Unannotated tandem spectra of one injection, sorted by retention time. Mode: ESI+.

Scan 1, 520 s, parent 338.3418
Peak m/z: 93.0666,111.1181,114.0908,128.1079,129.1146,149.1143,177.1585,179.1856,201.8849,210.1174,213.1983,265.2506,279.2792,296.3425,301.1760,303.3013,306.1948,338.3391
RelativeIntensity: 20,26,31,20,29,20,22,25,26,26,25,21,29,20,20,32,27,100

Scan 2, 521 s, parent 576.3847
Peak m/z: 109.0965,131.0851,161.9418,299.1587,337.0907,437.1877,446.3364,507.3626,515.4310,557.3802,572.8992,573.3885,573.9130,574.3054,574.3773,574.4160,574.8015,576.3799
RelativeIntensity: 36,37,34,33,36,37,44,66,38,50,38,51,37,37,55,69,35,100

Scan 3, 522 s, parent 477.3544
Peak m/z: 115.8373,226.9436,273.0968,393.7527,413.3386,435.3246,437.3342,466.1283,469.9692,474.3546,475.2263,475.3319,475.3911,475.4562,477.3559
RelativeIntensity: 10,7,10,9,9,7,9,3,10,13,7,15,10,3,100

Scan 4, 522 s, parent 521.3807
Peak m/z: 135.1193,154.1059,177.1265,188.0961,221.7743,341.8023,364.2293,451.2944,451.3535,452.3532,459.3338,459.8372,504.4191,513.3989,517.8234,519.3634,519.4733,521.3743
RelativeIntensity: 13,9,8,11,11,11,7,10,8,7,5,6,9,5,5,22,6,100

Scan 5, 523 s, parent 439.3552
Peak m/z: 137.0907,161.1347,211.1513,291.6941,316.2645,341.7215,365.3091,371.1487,383.4695,385.2097,422.3463,423.3449,437.3371,439.3578
RelativeIntensity: 48,34,41,41,24,37,40,26,24,53,31,37,30,100

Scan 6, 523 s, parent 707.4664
Peak m/z: 167.1034,206.0118,237.0963,304.8134,345.2480,364.2447,381.2239,430.9424,432.9155,491.3761,538.9873,573.4133,599.4258,667.3948,689.7167,705.4758,705.5211,707.4689
RelativeIntensity: 14,14,16,24,14,14,16,14,16,15,18,17,19,14,19,43,16,100

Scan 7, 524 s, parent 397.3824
Peak m/z: 105.0721,127.1544,147.1158,159.1123,177.1001,216.1815,243.2125,251.2330,257.2276,265.2439,300.9892,315.3095,316.3069,341.2140,374.2033,395.2235,395.3699,397.3812
RelativeIntensity: 31,48,34,43,40,26,41,37,31,29,36,40,31,55,24,40,27,100

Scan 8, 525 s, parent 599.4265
Peak m/z: 149.0559,167.0495,263.2122,301.1136,337.1454,362.9241,401.2329,409.3629,412.3725,441.3087,442.3253,562.4191,564.3986,578.5005,596.4537,597.4182,597.4523,597.5739
RelativeIntensity: 39,46,50,40,45,45,40,39,48,38,42,43,46,61,44,46,100,49

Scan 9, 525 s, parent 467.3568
Peak m/z: 123.0761,160.9705,165.0848,272.8044,274.1012,292.1125,337.1673,347.6932,422.2728,445.2897,447.4553,462.4962,465.1618,465.2440,465.3525,467.3553
RelativeIntensity: 15,25,17,25,9,17,16,11,10,13,10,6,13,8,14,100

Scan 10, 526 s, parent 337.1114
Peak m/z: 150.8520,159.9795,164.1475,177.1662,187.1528,220.2475,223.1993,237.2494,303.3001,319.8173,321.2747,321.3135,322.3280,323.3222,332.2150,334.3115,335.1345,335.1709
RelativeIntensity: 94,50,100,98,88,46,64,44,74,52,78,76,70,54,92,50,82,18

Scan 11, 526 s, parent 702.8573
Peak m/z: 205.0445,226.9518,233.1045,251.1445,365.1301,366.1387,381.3092,407.3154,411.3704,430.9133,529.3730,547.3924,615.4295,637.4571,638.4702,639.4736,687.4431,700.4399
RelativeIntensity: 37,100,42,39,68,36,34,41,37,61,51,39,35,38,57,42,41,40

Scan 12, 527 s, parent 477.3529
Peak m/z: 226.9468,240.7728,275.7711,280.7512,338.9678,384.4641,412.8819,429.2750,437.3416,438.3618,441.8859,455.3417,470.5566,472.6746,474.7929,475.2484,475.3368,477.3528
RelativeIntensity: 7,6,7,8,5,6,6,6,7,6,7,5,6,8,7,5,7,100

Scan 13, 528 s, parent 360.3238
Peak m/z: 158.9617,162.9920,165.0822,168.0439,168.0749,226.9498,227.0518,231.1004,239.1511,261.0179,313.1715,322.9218,341.3060,343.7483,351.1010,358.2791,360.3217
RelativeIntensity: 13,11,18,10,5,28,5,13,20,12,20,7,16,10,19,9,100

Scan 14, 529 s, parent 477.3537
Peak m/z: 163.0378,167.9769,189.0694,230.1907,250.2404,271.9899,294.1948,302.7946,336.3603,410.3463,411.9040,431.1288,439.3127,445.2312,462.4109,475.3277,475.3788,477.3542
RelativeIntensity: 6,8,6,7,8,9,5,5,5,6,6,7,5,8,6,9,5,100

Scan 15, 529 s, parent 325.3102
Peak m/z: 111.0782,254.8838,261.9030,285.2681,323.1902
RelativeIntensity: 61,73,75,70,100

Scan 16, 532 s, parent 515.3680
Peak m/z: 159.1150,226.9560,232.1275,233.1110,234.1210,262.1673,308.8755,311.0094,311.1042,343.1142,355.1594,401.2812,437.4126,449.3270,493.5763,512.3902,513.3503,515.3658
RelativeIntensity: 23,18,14,32,17,16,13,20,12,19,17,23,25,11,18,17,15,100

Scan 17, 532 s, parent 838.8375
Peak m/z: 107.0440,169.1062,175.1036,203.0291,216.1408,226.9588,301.2417,357.2329,397.2287,412.3648,430.9183,705.4521,770.8617,835.5825,835.6626,836.0712,836.6028,837.3262
RelativeIntensity: 38,52,44,50,39,100,44,40,41,37,37,41,41,65,45,41,95,41

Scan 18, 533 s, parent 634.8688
Peak m/z: 158.9626,187.1475,226.9509,295.1888,307.1809,362.9280,389.1300,417.2448,430.9110,433.3215,455.3798,456.3955,498.9059,566.8922,576.0425,608.4287,629.1729,631.4533
RelativeIntensity: 67,39,83,46,35,62,39,37,100,43,35,35,46,43,35,35,36,39

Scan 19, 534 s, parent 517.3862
Peak m/z: 177.1265,233.1136,233.1379,234.1145,235.1174,241.1402,243.9392,261.1398,262.1507,267.2736,294.9492,379.3141,381.2820,400.4436,431.4795,477.3373,515.3644,517.3886
RelativeIntensity: 6,12,8,7,9,9,8,11,7,11,8,6,7,11,5,8,18,100

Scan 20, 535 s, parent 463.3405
Peak m/z: 111.0466,122.1107,148.8493,165.1281,173.8387,228.0964,230.9096,235.1358,263.1281,335.1272,425.3537,443.3217,443.3870,460.3709,461.3626,463.3403
RelativeIntensity: 12,29,37,40,9,42,36,55,26,38,26,31,37,31,26,100

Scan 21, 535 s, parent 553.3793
Peak m/z: 121.0683,177.1292,192.1522,209.1517,212.9859,282.0129,303.0956,333.1226,377.2354,485.3676,493.3499,535.3981,539.9995,542.3979,550.6335,551.3745,551.4098,551.6150
RelativeIntensity: 47,40,32,38,41,35,33,43,37,39,34,38,44,40,36,32,100,65

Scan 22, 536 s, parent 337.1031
Peak m/z: 107.0851,111.0845,131.8998,158.9517,190.0092,213.1982,219.1974,225.2320,270.8519,306.8567,319.2946,321.3142,333.1846,334.2754,335.0145,335.1711,337.1036
RelativeIntensity: 5,7,5,4,1,7,4,6,6,7,5,8,7,12,5,5,100

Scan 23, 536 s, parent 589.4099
Peak m/z: 223.0894,225.1155,304.8309,315.1965,317.0189,333.2427,337.1125,365.1380,386.8601,430.9178,462.4106,507.8584,510.4227,538.0452,551.5029,586.4117,587.4169,589.4061
RelativeIntensity: 17,15,23,18,16,19,25,20,18,17,17,20,16,24,17,16,43,100

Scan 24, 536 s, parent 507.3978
Peak m/z: 95.0781,137.0931,163.0707,223.1311,224.1281,226.9468,293.0214,311.0126,349.2797,431.9016,447.3753,463.2112,469.3614,504.3346,504.3748,505.2423,505.3460,507.3985
RelativeIntensity: 18,21,26,16,17,14,15,21,23,16,15,29,20,14,15,17,63,100

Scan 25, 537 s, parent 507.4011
Peak m/z: 223.1303,289.1808,373.2839,439.2917,439.3417,441.3130,450.3820,460.3159,467.3328,469.3745,470.8720,501.0638,503.0170,504.3660,505.3579,505.3678,505.3858,507.3999
RelativeIntensity: 28,16,17,14,12,16,13,10,28,19,15,17,15,13,18,16,47,100

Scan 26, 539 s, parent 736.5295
Peak m/z: 145.0687,197.0920,252.9047,255.0585,273.0379,296.9492,430.9261,482.3036,510.3060,529.3186,534.3538,595.4012,631.1617,633.8698,667.0857,671.3953,733.5024,736.5269
RelativeIntensity: 20,16,19,17,14,18,15,17,14,16,16,16,16,19,14,17,41,100

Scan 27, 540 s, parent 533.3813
Peak m/z: 109.0965,226.9470,264.9688,275.1767,277.1844,279.1562,294.9224,318.8398,326.3503,350.8291,387.2951,409.8385,450.9950,476.9381,530.8632,531.3688,531.4962,533.3796
RelativeIntensity: 11,7,8,9,12,12,9,8,11,10,8,9,8,10,13,18,10,100

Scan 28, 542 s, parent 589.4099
Peak m/z: 137.0558,241.0910,266.1459,280.1545,315.2248,317.1749,388.8514,411.3990,423.3164,451.6543,456.8592,495.0893,514.5320,571.3898,587.4102,587.4449,587.5016,589.4074
RelativeIntensity: 16,16,15,17,23,25,20,15,20,21,19,15,21,16,32,26,17,100

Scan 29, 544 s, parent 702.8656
Peak m/z: 138.1648,226.9513,238.2591,263.0829,365.1300,421.2180,430.9202,442.3795,487.3122,549.8446,566.8917,682.5128,696.4981,699.5003,699.5953,700.4442,700.4906,702.8610
RelativeIntensity: 26,100,29,39,39,26,68,29,26,29,74,27,30,68,31,29,33,47

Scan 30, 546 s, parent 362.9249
Peak m/z: 77.0014,125.9142,158.9661,179.9590,200.1494,226.9527,227.0339,227.2408,227.9254,227.9555,250.8799,268.7956,327.2245,360.0747,360.3274,361.1443,361.1897,361.3209
RelativeIntensity: 19,19,30,9,18,100,12,7,9,10,9,13,16,10,22,15,16,28

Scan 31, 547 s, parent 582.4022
Peak m/z: 173.1447,226.9462,242.9303,244.1479,244.9852,377.3210,437.3167,447.9046,466.2235,471.4035,564.4792,564.5266,577.0561,579.4263,579.9296,579.9763,580.4259,582.4008
RelativeIntensity: 12,13,25,11,10,12,12,16,11,10,10,10,11,31,13,15,24,100

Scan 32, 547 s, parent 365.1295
Peak m/z: 145.8729,158.9625,171.9991,191.2128,207.0503,211.9360,226.9487,227.9585,252.8732,270.7702,317.7425,323.2690,362.1815,363.2315
RelativeIntensity: 16,41,32,15,23,7,100,32,17,19,28,41,36,25

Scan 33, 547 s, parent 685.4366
Peak m/z: 95.0820,109.1027,271.1273,306.8708,378.9078,397.3951,401.2266,430.3687,431.2032,431.2982,433.3218,455.3589,461.3543,475.5438,521.5129,551.2977,666.4692,685.4379
RelativeIntensity: 79,66,79,66,72,61,80,85,64,67,64,72,59,59,69,61,75,100

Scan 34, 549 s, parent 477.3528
Peak m/z: 128.8682,226.9499,343.0623,409.0851,433.0400,433.3258,434.3249,457.3912,474.2770,475.3235,475.3830,475.7823,477.3509
RelativeIntensity: 9,9,7,12,6,7,8,11,13,11,7,13,100

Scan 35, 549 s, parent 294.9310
Peak m/z: 122.9282,158.9659,195.0603,226.9514,227.9577,229.2133,229.2615,233.2141,256.2678,281.9196,293.1334,293.1748,293.2430
RelativeIntensity: 34,41,6,100,21,17,14,37,13,5,42,33,21

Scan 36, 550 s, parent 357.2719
Peak m/z: 145.9160,163.0783,179.9856,222.9705,261.0209,289.9529,300.2679,313.2031,357.2762
RelativeIntensity: 21,22,25,27,28,23,4,26,100

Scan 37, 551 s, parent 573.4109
Peak m/z: 179.9776,184.8836,215.1789,223.1334,265.0981,268.9587,317.1672,349.1421,491.2659,508.2621,509.4385,529.0026,536.2002,537.2054,564.0723,570.3625,571.4185,573.4163
RelativeIntensity: 26,17,19,18,16,17,20,18,22,16,16,20,19,20,21,24,33,100

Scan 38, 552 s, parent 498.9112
Peak m/z: 158.9642,165.1436,218.9705,226.9489,227.0608,263.1379,294.9495,311.0056,320.8742,343.2318,362.9150,430.9054,461.3350,475.3916,493.2442,496.4231,497.3904
RelativeIntensity: 36,53,31,100,6,27,46,20,27,33,99,23,26,27,29,30,32

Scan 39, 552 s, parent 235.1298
Peak m/z: 119.0881,213.9079,215.1585,233.0773,233.1077,233.2597,235.1269
RelativeIntensity: 32,5,24,24,27,13,100

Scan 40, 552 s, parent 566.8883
Peak m/z: 141.0929,153.0972,158.9643,226.9489,294.9367,296.9903,315.1506,362.9285,409.3507,427.1127,430.9118,461.4011,498.9107,500.3813,542.6440,544.3795,563.4698,564.4329
RelativeIntensity: 18,15,22,46,19,21,17,24,17,19,100,18,23,17,18,16,18,30

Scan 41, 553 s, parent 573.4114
Peak m/z: 167.1086,218.9086,219.0677,226.9498,235.1329,317.1731,317.2032,317.7777,363.1743,375.1010,408.3446,496.7158,499.3764,505.3785,568.6003,571.3934,571.4847,573.4098
RelativeIntensity: 9,12,9,14,12,26,10,12,10,11,14,9,9,12,16,23,9,100

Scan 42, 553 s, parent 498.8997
Peak m/z: 158.9642,159.9670,226.0092,226.9509,227.1567,228.9511,306.9019,362.9335,364.9250,389.0083,455.1250,458.3365,477.8204,497.3235,497.3625
RelativeIntensity: 22,26,21,100,15,33,20,25,8,15,10,17,23,21,22

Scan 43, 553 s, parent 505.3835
Peak m/z: 122.0998,176.1109,219.1413,297.0794,320.8613,331.6967,364.0662,369.8921,425.8713,431.3227,441.3128,465.3683,487.4222,498.3539,502.3430,503.3606,503.4990,505.3834
RelativeIntensity: 30,30,32,20,32,24,31,25,31,26,23,25,25,42,22,23,34,100

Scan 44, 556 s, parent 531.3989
Peak m/z: 129.0874,158.9667,216.9254,226.9557,256.9500,276.1633,351.3695,354.1432,406.0392,458.1362,465.3703,505.8061,512.8132,527.3557,528.2977,529.3748,529.4191,531.3995
RelativeIntensity: 39,38,26,23,25,29,31,33,38,24,47,36,26,23,35,53,35,100

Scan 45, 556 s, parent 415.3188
Peak m/z: 157.1002,163.1470,218.1995,226.9561,235.1756,280.9645,289.1333,298.0545,378.4195,384.2104,395.3620,396.1500,410.8864,413.2620,413.3065,413.3487,413.3996,415.3135
RelativeIntensity: 35,55,46,51,30,43,54,33,24,57,44,54,29,50,39,57,40,100

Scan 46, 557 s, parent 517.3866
Peak m/z: 226.9469,231.0975,233.1185,234.1178,243.9355,244.9260,310.9145,335.0402,362.9243,365.3740,415.4339,449.3648,511.2867,513.9048,514.5096,515.3316,515.3774,517.3880
RelativeIntensity: 13,10,13,14,11,15,9,11,16,9,11,14,9,10,9,13,26,100

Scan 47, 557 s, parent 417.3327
Peak m/z: 231.1792,275.7216,279.0763,283.7674,415.3149,415.7666
RelativeIntensity: 30,4,14,23,100,36

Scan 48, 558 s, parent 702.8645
Peak m/z: 156.9534,158.9623,226.9476,275.1274,292.3103,362.9422,430.9113,505.3596,566.5009,566.8892,566.9387,633.8607,634.8786,637.4686,699.4988,700.5111,702.8567,702.8659
RelativeIntensity: 26,23,100,25,22,30,32,23,22,63,28,22,55,32,45,37,34,29

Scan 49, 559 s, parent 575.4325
Peak m/z: 121.0993,226.9532,263.1228,277.2112,316.0351,317.1754,319.1920,337.1132,363.3268,375.9193,429.3128,505.3640,517.4082,540.8291,551.8826,573.3049,573.4176,573.5432
RelativeIntensity: 20,17,28,18,18,50,26,23,20,20,21,17,17,24,23,22,100,23

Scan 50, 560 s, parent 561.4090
Peak m/z: 110.0592,135.0526,197.1091,226.9412,238.9238,305.1790,307.1851,357.1542,360.9142,421.3334,493.4043,496.4063,498.9150,558.4152,559.3960,559.4432,559.5068,561.4119
RelativeIntensity: 38,34,25,33,33,34,32,26,20,19,21,31,30,41,52,21,21,100

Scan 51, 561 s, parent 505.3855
Peak m/z: 138.0526,184.8864,215.1469,226.9529,252.8763,301.9744,310.8303,335.2406,367.9007,386.1638,437.1751,441.1584,448.2137,494.6644,503.3030,503.3669,503.4129,505.3842
RelativeIntensity: 15,14,14,10,13,11,14,16,15,11,10,15,11,11,10,14,14,100

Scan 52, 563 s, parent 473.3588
Peak m/z: 105.0639,172.1425,208.0250,213.1661,221.1020,226.9527,289.9968,337.1013,360.3388,363.0869,429.3654,430.3847,431.3886,461.8840,467.3625,471.2818,471.3302,473.3564
RelativeIntensity: 49,35,18,27,43,31,25,26,27,21,33,35,20,27,23,27,62,100

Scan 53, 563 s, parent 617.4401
Peak m/z: 153.0971,242.9114,254.8104,343.7517,345.2072,379.9153,383.3719,437.1913,469.3655,479.3747,505.3852,548.4314,592.6212,614.0577,614.7287,615.4143,615.8889,617.4360
RelativeIntensity: 13,17,16,14,15,18,12,15,13,13,15,13,13,18,13,35,13,100

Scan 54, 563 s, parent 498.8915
Peak m/z: 158.9627,179.9161,184.8878,226.9514,228.9630,252.2023,263.1281,294.9425,294.9938,312.0171,343.1689,362.9285,367.2021,413.3549,430.8969,456.3315,497.3013,497.3501
RelativeIntensity: 19,21,29,100,26,18,19,22,19,22,24,73,22,24,24,29,19,21

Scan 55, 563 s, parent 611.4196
Peak m/z: 82.9688,135.0060,200.9497,268.1855,270.2527,301.1791,317.1747,326.3139,474.3504,531.9453,541.2676,564.1901,577.4523,608.4631,608.8704,608.9244,609.4613,609.8763
RelativeIntensity: 43,51,100,53,47,42,46,45,47,51,45,44,43,44,43,54,83,49

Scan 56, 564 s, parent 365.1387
Peak m/z: 102.9389,127.1097,139.9346,158.9613,159.9710,208.1774,226.9502,226.9980,229.0959,253.7222,256.1310,265.1340,289.2351,316.9235,322.6824,328.0893,331.7333,365.1375
RelativeIntensity: 6,5,4,14,8,6,17,8,7,8,9,4,5,5,6,5,4,100

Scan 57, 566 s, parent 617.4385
Peak m/z: 110.8812,117.0704,215.0624,226.9501,250.1178,275.1140,285.1170,297.1793,315.2004,367.8132,415.3044,445.8448,513.3684,552.2892,573.3570,615.4549,615.5097,617.4326
RelativeIntensity: 25,31,36,31,34,27,23,27,30,27,19,19,25,19,21,26,33,100

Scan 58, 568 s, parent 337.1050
Peak m/z: 95.0878,153.1662,158.9618,200.1776,201.9754,273.1695,303.2935,335.1676,337.1039
RelativeIntensity: 14,9,10,11,5,5,7,10,100

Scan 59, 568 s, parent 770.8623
Peak m/z: 226.9498,362.9244,430.8930,498.8958,631.3068,634.8751,635.9008,687.0864,700.9180,702.8665,729.1505,749.6019,759.3384,766.5978,767.5722,767.7695,768.4590,770.8521
RelativeIntensity: 86,88,44,57,46,100,42,39,42,58,50,52,50,39,58,40,39,50

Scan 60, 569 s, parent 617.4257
Peak m/z: 107.0481,263.1768,277.1710,320.2236,321.2038,359.2254,458.3537,479.3533,483.8960,531.0785,594.0276,614.3740,615.3876,615.4295,615.4607,615.5190,615.5833,617.4324
RelativeIntensity: 55,52,55,49,55,55,48,56,66,64,49,53,88,85,67,58,58,100

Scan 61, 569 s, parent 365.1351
Peak m/z: 87.0107,100.0157,105.0374,158.9643,159.9696,184.8809,226.9509,260.2820,265.0658,296.1163,300.0026,310.2164,315.2001,320.8934,331.3416,361.7573,363.2389,365.1361
RelativeIntensity: 2,3,2,5,2,2,16,2,2,2,2,2,2,2,2,3,2,100

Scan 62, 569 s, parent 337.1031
Peak m/z: 121.9701,123.9676,147.8240,252.8382,268.2639,301.2898,322.2390,322.3962,337.1035
RelativeIntensity: 7,6,12,7,7,5,2,7,100

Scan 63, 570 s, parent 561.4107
Peak m/z: 217.9233,243.2033,249.0956,249.1584,300.1784,301.9397,392.9163,397.2323,422.8661,435.3417,493.3548,530.2806,558.3060,558.3859,558.4303,559.3942,559.4776,561.4100
RelativeIntensity: 17,18,25,23,18,26,20,18,19,17,19,21,18,28,19,26,32,100

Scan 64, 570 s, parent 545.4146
Peak m/z: 188.9763,198.9601,226.9514,259.0152,261.1594,270.9928,304.8379,359.2782,362.9052,363.8803,411.3748,433.1104,479.3709,483.2700,542.9966,543.3879,543.4373,545.4155
RelativeIntensity: 14,15,14,16,17,22,15,13,16,13,16,16,23,14,21,35,20,100

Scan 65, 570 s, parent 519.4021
Peak m/z: 142.9786,235.1390,253.1042,381.3018,382.3052,400.4280,449.1790,500.4802,516.3395,516.4073,517.3837,519.4074
RelativeIntensity: 23,22,22,16,23,19,20,14,14,10,37,100

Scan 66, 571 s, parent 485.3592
Peak m/z: 168.8652,201.0907,217.1158,226.9526,269.1902,282.9026,352.8983,363.6748,372.1537,415.3156,441.3250,443.7576,445.1842,452.7923,480.1766,485.3607
RelativeIntensity: 4,13,19,11,14,15,16,15,15,14,16,14,8,20,9,100

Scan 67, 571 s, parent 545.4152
Peak m/z: 180.9882,221.2173,226.9615,261.1783,270.9778,308.9588,329.2288,338.9674,343.1393,350.8060,362.9275,465.2220,477.3459,521.8484,529.1942,543.0748,543.3806,545.4191
RelativeIntensity: 14,16,24,20,20,15,22,18,18,17,29,24,18,17,20,15,43,100

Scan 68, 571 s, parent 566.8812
Peak m/z: 123.0804,128.9290,158.9610,226.9541,228.9539,282.2769,293.9178,345.6546,362.9232,362.9654,429.2869,430.9100,525.7887,532.8405,533.3046,563.4256,564.3790,566.8831
RelativeIntensity: 21,20,39,100,21,23,21,19,45,19,20,24,23,19,23,34,27,20

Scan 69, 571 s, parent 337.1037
Peak m/z: 77.0293,135.0036,158.9641,219.2030,223.2052,267.8204,275.2488,321.3246,335.1416,335.1898,337.1016
RelativeIntensity: 8,12,13,9,9,6,10,15,9,11,100

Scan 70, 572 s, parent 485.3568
Peak m/z: 277.1443,311.9926,349.0824,353.0578,354.0495,357.2813,420.8668,447.2615,456.2253,483.4054,485.3511
RelativeIntensity: 27,39,14,30,23,33,20,21,27,24,100

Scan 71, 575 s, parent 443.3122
Peak m/z: 90.0312,158.9568,219.0885,226.9499,233.0835,294.9531,329.2340,330.3028,360.9099,372.7189,380.2456,439.0984,441.1960,441.2295,441.2671,441.2979,441.3340,443.3123
RelativeIntensity: 9,11,16,9,9,10,14,12,13,10,12,11,13,8,16,11,14,100

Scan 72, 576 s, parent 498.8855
Peak m/z: 107.0728,111.0803,158.8715,158.9638,184.8891,226.9525,294.9407,362.9258,430.9167,456.8351,465.3644,480.4347,481.3906,496.2505,496.3037,497.1953,497.3063,497.3595
RelativeIntensity: 18,29,19,19,28,54,51,78,100,20,14,14,21,17,15,16,17,20

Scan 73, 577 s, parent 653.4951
Peak m/z: 249.0765,294.9356,330.2010,337.1049,355.2262,363.9293,371.2415,385.2408,401.2285,430.9271,459.3295,583.4460,589.4709,592.3448,643.2842,650.4623,651.5117,653.4930
RelativeIntensity: 18,19,21,26,21,21,35,19,21,25,22,21,18,22,29,25,21,100

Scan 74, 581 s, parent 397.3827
Peak m/z: 85.9372,121.1056,159.1173,162.0911,197.1813,247.2518,302.2820,315.3060,377.0926,379.3221,395.3688,397.3772
RelativeIntensity: 21,37,36,45,14,33,24,36,22,28,23,100

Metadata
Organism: Homo sapiens
Mass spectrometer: maXis
Material: skin swab
Study: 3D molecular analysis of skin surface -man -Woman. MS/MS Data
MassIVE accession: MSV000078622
